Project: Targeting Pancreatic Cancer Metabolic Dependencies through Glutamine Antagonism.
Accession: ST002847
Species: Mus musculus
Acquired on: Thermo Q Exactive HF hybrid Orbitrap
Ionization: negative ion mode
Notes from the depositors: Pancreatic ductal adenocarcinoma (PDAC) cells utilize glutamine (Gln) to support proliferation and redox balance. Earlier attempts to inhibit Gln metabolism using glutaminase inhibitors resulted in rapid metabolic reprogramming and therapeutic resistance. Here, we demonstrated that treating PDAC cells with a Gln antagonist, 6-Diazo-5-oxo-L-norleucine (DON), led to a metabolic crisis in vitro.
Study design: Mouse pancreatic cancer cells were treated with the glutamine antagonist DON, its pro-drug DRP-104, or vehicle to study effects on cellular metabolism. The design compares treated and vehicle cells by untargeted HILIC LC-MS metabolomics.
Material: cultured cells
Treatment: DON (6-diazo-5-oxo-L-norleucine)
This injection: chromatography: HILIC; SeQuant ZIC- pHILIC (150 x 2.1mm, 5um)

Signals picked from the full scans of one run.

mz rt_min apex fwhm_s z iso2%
114.9351 27.73 1.1e5 7 - -
122.0276 27.76 2.7e4 6 - -
94.9963 27.80 1.1e5 7 - -
172.9988 27.80 3.3e4 32 - -
166.0927 27.80 2.8e4 17 - -
94.9622 27.83 5.9e4 8 - -
91.0052 27.87 6.8e4 15 - -
172.9162 27.87 3.3e4 15 - -
165.0186 27.90 4.1e4 54 - -
122.0262 27.90 2.7e4 7 - -
91.0369 27.92 6.7e4 21 - -
167.0574 27.94 2.9e4 11 - -
114.9351 27.97 1.0e5 21 - -
125.8988 27.99 5.5e4 22 - -
94.9965 28.08 1.0e5 15 - -
167.0566 28.08 3.1e4 36 - -
93.0177 28.13 7.2e4 33 - -
122.0299 28.13 2.7e4 9 - -
91.0052 28.15 7.0e4 17 - -
155.9457 28.15 2.7e4 56 - -
114.9350 28.25 1.0e5 8 - -
89.0417 28.27 1.2e5 135 - -
94.9632 28.27 8.0e4 10 - -
157.1225 28.32 2.8e4 22 - -
139.0059 28.36 8.2e4 49 - -
122.0315 28.36 2.9e4 5 - -
134.9719 28.38 3.4e4 117 - -
94.9623 28.43 6.9e4 7 - -
122.0297 28.45 2.9e4 11 - -
91.0054 28.48 6.6e4 16 - -
125.8987 28.48 6.4e4 12 - -
155.9461 28.48 2.9e4 47 - -
94.9633 28.50 6.7e4 7 - -
120.9711 28.50 5.4e4 45 - -
128.0347 28.55 2.7e4 99 - -
114.9351 28.57 1.1e5 19 - -
172.9154 28.57 4.1e4 22 - -
166.0145 28.57 3.1e4 40 - -
127.9825 28.57 2.8e4 25 - -
94.9624 28.59 8.4e4 11 - -
